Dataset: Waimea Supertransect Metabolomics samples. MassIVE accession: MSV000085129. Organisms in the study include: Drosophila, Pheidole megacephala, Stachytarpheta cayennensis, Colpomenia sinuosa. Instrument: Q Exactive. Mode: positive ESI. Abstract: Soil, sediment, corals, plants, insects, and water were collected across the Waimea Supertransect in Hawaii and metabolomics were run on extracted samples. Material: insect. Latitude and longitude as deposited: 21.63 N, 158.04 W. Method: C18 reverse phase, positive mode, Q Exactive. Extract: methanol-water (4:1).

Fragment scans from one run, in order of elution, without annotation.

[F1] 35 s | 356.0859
BEGIN PEAKS
• [110.0717, 177]
• [130.9863, 54]
• [156.0769, 84]
• [176.0922, 200]
• [184.0729, 98]
• [333.3527, 60]
• [338.1465, 90]
• [356.0863, 999]
END PEAKS

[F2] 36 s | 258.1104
BEGIN PEAKS
• [86.0971, 64]
• [104.1076, 999]
• [125.0002, 103]
• [184.0736, 70]
• [258.1104, 167]
END PEAKS

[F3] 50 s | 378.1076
BEGIN PEAKS
• [98.9761, 42]
• [110.9760, 42]
• [188.0600, 74]
• [198.0809, 55]
• [206.0704, 342]
• [224.0806, 125]
• [230.0703, 415]
• [240.0915, 42]
• [242.0704, 293]
• [248.0809, 999]
• [260.0810, 250]
• [266.0918, 73]
• [272.0810, 77]
• [350.1129, 50]
END PEAKS

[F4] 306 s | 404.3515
BEGIN PEAKS
• [148.1123, 402]
• [386.3271, 193]
• [404.3529, 999]
END PEAKS

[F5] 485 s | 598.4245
BEGIN PEAKS
• [174.1281, 254]
• [192.1386, 999]
• [272.1050, 168]
• [598.4240, 242]
END PEAKS

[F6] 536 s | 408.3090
BEGIN PEAKS
• [81.0192, 693]
• [94.0270, 354]
• [108.0426, 78]
• [136.0735, 92]
• [150.0892, 138]
• [164.1049, 150]
• [178.1203, 160]
• [192.1361, 113]
• [206.1520, 199]
• [221.1752, 239]
• [236.1630, 119]
• [248.1634, 79]
• [250.1780, 999]
• [266.1732, 215]
END PEAKS

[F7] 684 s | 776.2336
BEGIN PEAKS
• [91.0580, 459]
• [149.0449, 182]
• [167.0558, 194]
• [223.0639, 297]
• [225.0437, 342]
• [268.9802, 93]
• [281.0518, 158]
• [285.0103, 721]
• [299.0617, 733]
• [341.0198, 102]
• [355.0703, 999]
• [359.0281, 550]
• [371.1020, 245]
• [429.0894, 236]
END PEAKS

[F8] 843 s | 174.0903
BEGIN PEAKS
• [84.9605, 999]
• [91.9041, 149]
• [96.9724, 174]
• [101.0257, 127]
• [102.9709, 134]
• [112.9674, 304]
• [125.9864, 117]
• [132.9031, 97]
• [132.9301, 164]
• [133.0759, 139]
• [140.9621, 338]
• [143.9974, 77]
• [150.9409, 147]
• [158.9727, 196]
END PEAKS
